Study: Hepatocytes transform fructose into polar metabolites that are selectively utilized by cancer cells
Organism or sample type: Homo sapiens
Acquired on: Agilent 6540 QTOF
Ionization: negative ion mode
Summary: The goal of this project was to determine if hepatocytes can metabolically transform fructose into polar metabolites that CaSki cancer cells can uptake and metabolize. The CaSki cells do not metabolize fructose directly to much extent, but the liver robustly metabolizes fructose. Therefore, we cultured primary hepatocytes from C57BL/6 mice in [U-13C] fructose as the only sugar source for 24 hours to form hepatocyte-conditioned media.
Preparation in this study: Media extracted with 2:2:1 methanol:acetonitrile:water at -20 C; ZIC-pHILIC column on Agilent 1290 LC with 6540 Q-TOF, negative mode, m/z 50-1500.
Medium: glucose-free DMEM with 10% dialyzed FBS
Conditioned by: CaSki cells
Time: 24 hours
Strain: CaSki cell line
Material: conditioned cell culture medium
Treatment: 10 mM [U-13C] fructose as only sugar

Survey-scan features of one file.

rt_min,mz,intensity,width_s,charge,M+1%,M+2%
4.79,115.077,8.0e2,9,-,-,-
4.79,239.135,7.1e2,13,-,-,-
4.79,89.024,6.0e2,21,-,-,-
4.81,236.866,1.4e3,36,-,-,-
4.81,142.921,9.7e2,9,-,-,-
4.81,382.820,9.6e2,20,-,-,-
4.81,504.762,5.9e2,22,-,-,-
4.83,200.942,1.8e3,5,-,-,-
4.83,169.101,1.3e3,18,-,-,-
4.83,398.797,9.0e2,23,-,-,-
4.83,129.046,8.4e2,10,-,-,-
4.83,304.872,7.6e2,13,-,-,-
4.83,293.116,6.6e2,12,-,-,-
4.84,336.821,7.9e2,28,-,-,-
4.84,171.001,7.7e2,12,-,-,-
4.84,437.806,6.4e2,15,-,-,-
4.84,520.733,5.5e2,17,-,-,-
4.86,259.131,1.4e3,21,-,-,-
4.86,140.984,8.7e2,8,-,-,-
4.86,480.741,7.6e2,45,-,-,-
4.86,167.064,7.1e2,9,-,-,-
4.86,123.049,6.6e2,7,-,-,-
4.86,222.796,6.5e2,12,-,-,-
4.86,694.965,5.9e2,10,-,-,-
4.88,184.932,1.3e3,15,-,-,-
4.88,101.987,1.1e3,9,-,-,-
4.88,281.251,1.1e3,51,-,-,-
4.89,244.925,1.1e3,10,-,-,-
4.89,342.103,7.8e2,21,-,-,-
4.91,214.835,1.3e3,16,-,-,-
4.91,143.108,7.0e2,5,-,-,-
4.93,982.009,8.8e2,37,-,-,-
4.93,239.141,6.2e2,7,-,-,-
4.94,161.054,1.2e3,9,-,-,-
4.94,294.185,1.1e3,4,-,-,-
4.94,101.101,7.2e2,8,-,-,-
4.94,105.034,5.4e2,9,-,-,-
4.96,149.048,9.9e2,9,-,-,-
4.96,179.063,5.5e2,11,-,-,-
4.98,227.203,1.1e3,44,-,-,-
4.98,494.974,1.1e3,77,-,-,-
4.98,136.869,8.8e2,8,-,-,-
4.98,278.851,6.4e2,6,-,-,-
4.98,400.796,5.9e2,9,-,-,-
4.98,338.978,5.8e2,14,-,-,-
5.01,490.965,9.7e2,10,-,-,-
5.01,140.932,8.7e2,7,-,-,-
5.01,185.077,8.4e2,5,-,-,-
5.03,127.899,1.0e3,22,-,-,-
5.03,223.801,9.8e2,10,-,-,-
5.03,325.184,9.1e2,9,-,-,-
5.04,350.872,1.3e3,17,-,-,-
5.04,140.984,9.6e2,11,-,-,-
5.04,339.203,8.0e2,14,-,-,-
5.04,167.059,5.8e2,10,-,-,-
5.08,272.840,6.3e2,8,-,-,-
5.08,119.035,6.1e2,18,-,-,-
5.08,699.618,5.8e2,15,-,-,-
5.09,131.090,8.6e2,9,-,-,-
5.09,140.938,8.2e2,9,-,-,-
5.09,230.845,6.7e2,8,-,-,-
5.11,172.887,1.3e3,17,-,-,-
5.11,158.942,9.5e2,10,-,-,-
5.11,279.014,7.5e2,13,-,-,-
5.11,115.076,5.6e2,14,-,-,-
5.13,263.044,6.1e2,10,-,-,-
5.14,120.951,1.6e3,50,-,-,-
5.14,225.067,1.4e3,20,-,-,-
5.14,158.909,1.1e3,27,-,-,-
5.14,157.124,8.2e2,28,-,-,-
5.16,238.982,1.7e3,31,-,-,-
5.16,230.990,1.1e3,11,-,-,-
5.16,241.221,5.7e2,18,-,-,-
5.18,277.019,1.6e3,22,-,-,-
5.18,108.031,8.7e2,32,-,-,-
5.18,490.966,8.0e2,19,-,-,-
5.18,230.850,8.0e2,8,-,-,-
5.18,217.036,7.5e2,7,-,-,-
5.18,214.877,7.2e2,8,-,-,-
5.18,340.994,6.1e2,19,-,-,-
5.18,259.071,6.0e2,9,-,-,-
5.18,103.003,5.6e2,8,-,-,-
5.19,140.935,1.0e3,18,-,-,-
5.19,104.001,5.9e2,8,-,-,-
5.21,156.910,1.8e3,30,-,-,-
5.21,324.981,1.3e3,103,-,-,-
5.21,261.054,9.3e2,9,-,-,-
5.21,157.127,7.7e2,8,-,-,-
5.21,158.991,7.4e2,7,-,-,-
5.21,288.062,5.5e2,11,-,-,-
5.23,241.053,1.7e3,6,-,-,-
5.23,171.835,1.6e3,28,-,-,-
5.23,180.992,7.8e2,9,-,-,-
5.23,280.990,7.5e2,8,-,-,-
5.23,180.841,6.5e2,32,-,-,-
5.23,131.094,5.9e2,7,-,-,-
5.24,150.096,1.0e3,12,-,-,-
5.24,171.068,1.0e3,14,-,-,-
5.24,262.083,9.6e2,11,-,-,-
5.24,105.031,7.9e2,10,-,-,-
